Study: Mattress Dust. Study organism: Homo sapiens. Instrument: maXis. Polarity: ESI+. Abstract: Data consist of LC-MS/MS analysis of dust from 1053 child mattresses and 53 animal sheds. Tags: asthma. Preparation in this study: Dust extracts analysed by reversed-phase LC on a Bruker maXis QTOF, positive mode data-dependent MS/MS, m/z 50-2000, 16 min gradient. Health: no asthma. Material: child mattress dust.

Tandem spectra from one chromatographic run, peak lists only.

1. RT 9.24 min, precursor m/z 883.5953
Major: 883.5976
Minor: 795.5524

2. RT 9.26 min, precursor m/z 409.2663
Major: 406.7613 407.2616 409.2650

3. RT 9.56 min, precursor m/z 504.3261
Major: 504.3265
Minor: 133.0852 144.0754 177.1128 377.2118 421.1933 439.2013 501.3381 501.8157 502.3775

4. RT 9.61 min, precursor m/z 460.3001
Major: 460.2988
Moderate: 311.2955 359.2485
Minor: 312.2989

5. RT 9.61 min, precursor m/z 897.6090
Major: 897.6114
Minor: 427.2068

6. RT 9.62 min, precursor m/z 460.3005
Major: 460.3019
Moderate: 311.2929 333.1914
Minor: 339.3247 421.1953

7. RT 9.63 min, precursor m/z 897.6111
Major: 897.6092
Minor: 427.2093

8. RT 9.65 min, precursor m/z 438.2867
Major: 438.2844
Moderate: 149.1311 191.1784 203.1814 205.1959

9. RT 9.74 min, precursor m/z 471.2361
Major: 471.2352
Moderate: 142.9373
Minor: 353.3419 391.2796

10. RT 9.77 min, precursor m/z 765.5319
Major: 765.5314
Moderate: 311.2934

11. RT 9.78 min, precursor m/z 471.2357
Major: 471.2363
Moderate: 142.9379
Minor: 144.9355 391.2787 469.3100

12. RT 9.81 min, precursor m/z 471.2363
Major: 471.2362
Moderate: 142.9393
Minor: 339.3254 391.2726

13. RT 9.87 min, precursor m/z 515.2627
Major: 515.2620
Minor: 142.9386 347.2554 395.3145 396.3163 397.2722 435.3045 457.3491

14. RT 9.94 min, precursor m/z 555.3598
Major: 555.3597
Minor: 133.0864 144.0776 166.0894 283.2673 309.2784 439.3358 479.3367

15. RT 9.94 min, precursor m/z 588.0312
Major: 588.0291
Moderate: 133.0865 144.0771 177.1112
Minor: 102.0669 124.0822 166.0877 221.1384 283.2668 333.1881 377.2112 378.2131 419.2260 420.2315 569.3107

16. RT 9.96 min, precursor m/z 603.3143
Major: 603.3148
Minor: 142.9384 177.1112 265.1003 483.3654 484.3689 523.3568 524.3531

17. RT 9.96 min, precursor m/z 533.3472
Major: 533.3466
Moderate: 457.3474
Minor: 133.0864 144.0758 166.0909 177.1093 333.1920 377.2149 435.3681 525.2888 531.3863

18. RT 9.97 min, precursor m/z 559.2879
Major: 559.2869
Moderate: 133.0851 177.1108
Minor: 124.0798 144.0758 166.0874 188.1011 232.1300 333.1869 377.2107 439.3376 556.3640 557.0045 557.4044

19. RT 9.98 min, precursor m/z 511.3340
Major: 511.3338
Minor: 133.0865 144.0768 166.0907 177.1115 199.0916 289.1611 333.1839 377.2155 419.2204 421.2365 508.8196

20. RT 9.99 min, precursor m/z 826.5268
Major: 826.5250
Moderate: 823.5754
Minor: 133.0849 144.0765 166.0877 177.1113 188.0991 210.1138 221.1373 232.1251 333.1862 375.1930 377.2162 421.2405 441.3144 823.4420 824.0395 824.5646

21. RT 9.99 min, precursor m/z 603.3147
Major: 603.3148
Minor: 133.0862 311.2926 483.3649 484.3654 523.3562

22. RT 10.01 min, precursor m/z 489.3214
Major: 489.3214
Minor: 133.0826 144.0778 177.1135 178.1136 333.1874 377.2107 481.2643 487.3606

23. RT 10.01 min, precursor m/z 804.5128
Major: 804.5131
Minor: 117.0956 131.0695 133.0861 144.0758 166.0894 177.1130 178.1191 188.1009 210.1156 221.1370 289.1608 311.2930 313.3003 333.1873 344.2493 377.2134 421.2385 499.3622 507.2704 569.3213 802.0316 802.5332

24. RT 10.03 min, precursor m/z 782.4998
Major: 782.4999
Minor: 133.0870 144.0758 166.0879 177.1120 184.0738 188.1014 210.1131 221.1390 232.1290 289.1629 311.2958 333.1862 369.2960 377.2172 378.2163 419.2256 421.2433 443.2930 485.3480 507.2758 778.8171 779.1609 779.4125 779.5473 780.0205 780.4177 780.5499

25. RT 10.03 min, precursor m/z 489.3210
Major: 489.3210
Minor: 133.0859 166.0898 177.1116 333.1894 367.3526 486.8151

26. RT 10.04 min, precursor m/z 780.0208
Major: 133.0865 144.0765 166.0896 177.1113 221.1391
Moderate: 117.0912 131.0718 178.1149 188.1021 199.1255 232.1277 254.1378 265.1658 289.1624 298.1650 311.2926 313.3065 333.1885 377.2145 421.2379 463.2522 778.1375 778.4705 780.0189
Minor: 210.1142 300.2263 375.1960 551.3015

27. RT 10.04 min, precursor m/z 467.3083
Major: 467.3078
Minor: 133.0850 144.0753 166.0883 177.1111 333.1852 377.2116

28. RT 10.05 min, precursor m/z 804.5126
Major: 804.5114
Moderate: 802.5340
Minor: 133.0869 144.0771 377.2134 760.4910 760.9898

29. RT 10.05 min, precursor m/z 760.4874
Major: 760.4869
Minor: 102.0693 133.0862 144.0767 146.0934 155.0974 166.0900 177.1110 184.0705 188.1013 210.1134 221.1375 225.2537 232.1281 254.1405 289.1602 311.2917 313.3084 322.2404 333.1884 377.2141 399.2767 419.2273 421.2385 485.3315 529.3695 758.0004 758.5050

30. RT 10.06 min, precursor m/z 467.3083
Major: 467.3083
Minor: 133.0890 144.0757 177.1115 333.1934 437.2391

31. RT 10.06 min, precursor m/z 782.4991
Major: 779.5470 782.4991
Moderate: 780.5516
Minor: 133.0871 144.0769 166.0889 177.1105 188.1021 210.1152 221.1375 300.2276 311.2886 333.1862 377.2168 413.2802 419.2318 421.2384 463.2436 657.3484 745.4224 779.4191 780.0134 780.4232

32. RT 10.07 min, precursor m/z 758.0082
Major: 133.0860 144.0766 166.0895 177.1119 188.1016 333.1885 377.2144
Moderate: 113.0604 117.0904 134.0915 210.1166 221.1386 232.1275 254.1371 265.1632 289.1608 300.2249 311.2907 344.2554 421.2397 427.3005 443.2935 515.3543 677.4805 758.0073
Minor: 175.0930 391.1920 485.3470

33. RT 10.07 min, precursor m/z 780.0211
Major: 133.0861 144.0746 166.0882 177.1126 188.1014 221.1367 289.1649 333.1931 738.4732 738.9660
Moderate: 210.1166 232.1271 419.2220

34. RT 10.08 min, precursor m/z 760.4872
Major: 760.4877
Minor: 133.0860 144.0755 166.0889 175.0942 177.1125 184.0743 188.1017 210.1158 221.1367 232.1267 289.1632 300.2234 311.2906 322.7409 333.1875 375.1979 377.2155 378.2184 413.2845 421.2413 471.3274 485.3477 677.4806 678.4808 691.3562 745.4246 758.5099

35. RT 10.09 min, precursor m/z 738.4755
Major: 738.4745
Minor: 133.0861 144.0760 166.0891 177.1115 188.1026 199.0976 210.1132 221.1362 232.1303 311.2897 333.1858 375.2011 377.2143 421.2383 463.2493 735.1151 735.3940 735.5208 736.3981 736.5239

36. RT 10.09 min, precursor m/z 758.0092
Major: 133.0853 144.0759 166.0889 177.1129 188.1030 221.1367 377.2148 677.4824 758.0088
Moderate: 117.0904 124.0821 184.0709 210.1133 289.1625 333.1902 375.2025 441.3127 457.3117 465.2590 678.4764 691.3666 716.4583

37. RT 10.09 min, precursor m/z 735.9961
Major: 133.0855 144.0766 166.0898 177.1122 188.1029 221.1377 333.1872 377.2143 734.4474
Moderate: 117.0916 124.0810 210.1152 232.1299 289.1625 311.2912 375.1983 419.2246 421.2389 471.3251 615.4464 734.1107 735.9994

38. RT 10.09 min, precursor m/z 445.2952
Major: 445.2929
Moderate: 443.2990

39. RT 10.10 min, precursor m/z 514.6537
Major: 133.0852 144.0759 512.3503 514.6547

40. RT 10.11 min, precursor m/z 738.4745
Major: 738.4742
Moderate: 735.3917 735.5225 736.5264
Minor: 133.0865 144.0766 166.0897 177.1121 188.1025 210.1149 221.1386 232.1276 313.3120 322.2420 331.1742 333.1887 334.1891 375.1950 377.2141 378.2250 421.2399 485.3440 529.3605 613.3393 736.3975

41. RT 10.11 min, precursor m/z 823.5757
Major: 823.5754
Minor: 738.4716

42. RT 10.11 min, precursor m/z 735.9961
Major: 133.0858 144.0762 166.0892 177.1114 188.1030 232.1295 377.2140 734.4518
Moderate: 134.0896 210.1159 221.1368 265.1679 311.2927 313.3090 331.1737 333.1861 375.1976 419.2228 421.2378 485.3500 615.4445 701.3900 734.1198 735.9982

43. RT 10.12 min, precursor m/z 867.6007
Major: 867.6021
Minor: 133.0850

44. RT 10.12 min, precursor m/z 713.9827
Major: 133.0864 144.0763 166.0891 177.1116 188.1032 221.1378 333.1866 377.2139 633.4543
Moderate: 117.0926 178.1146 210.1149 232.1278 254.1443 265.1640 289.1614 311.2957 313.3070 357.3369 375.2015 419.2245 421.2411 427.2993 441.3191 634.4592 701.3987 713.9765

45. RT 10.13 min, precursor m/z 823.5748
Major: 823.5749
Minor: 133.0847

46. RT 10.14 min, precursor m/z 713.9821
Major: 133.0860 144.0766 166.0888 177.1111 188.1017 333.1878 377.2132 633.4506 634.4537
Moderate: 117.0921 178.1149 210.1126 221.1367 232.1295 287.1447 313.3149 334.1918 419.2258 421.2372 441.3161 463.2526 635.4565 657.3619 713.9749

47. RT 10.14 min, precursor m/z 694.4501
Major: 694.4478
Moderate: 691.4945
Minor: 133.0856 144.0765 166.0894 177.1119 188.1015 221.1384 232.1289 311.2933 333.1855 377.2132 421.2377 691.3666 692.3660 692.4991

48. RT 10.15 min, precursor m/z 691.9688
Major: 133.0858 144.0758 166.0892 177.1113 188.1019 333.1871 377.2142 690.4193
Moderate: 117.0918 210.1156 221.1377 289.1614 311.2935 375.1985 419.2236 421.2382 485.3494 690.0889

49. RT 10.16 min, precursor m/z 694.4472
Major: 694.4470
Moderate: 691.4953
Minor: 133.0856 144.0764 166.0883 177.1113 188.1022 221.1372 232.1293 311.2932 333.1884 377.2132 421.2378 691.3643 692.3694 692.4984

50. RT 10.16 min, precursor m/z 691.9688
Major: 133.0850 144.0759 166.0889 177.1116 188.1015 210.1150 333.1864 377.2157 690.4232
Moderate: 117.0905 134.0896 221.1375 289.1605 311.2934 375.2021 421.2390 690.0876

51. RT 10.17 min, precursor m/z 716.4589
Major: 716.4602
Moderate: 133.0854 177.1107 283.2633
Minor: 117.0881 144.0756 166.0885 284.2639 377.2084 421.2286 633.4543 634.4585 672.4333 672.9308 714.4719 714.5944
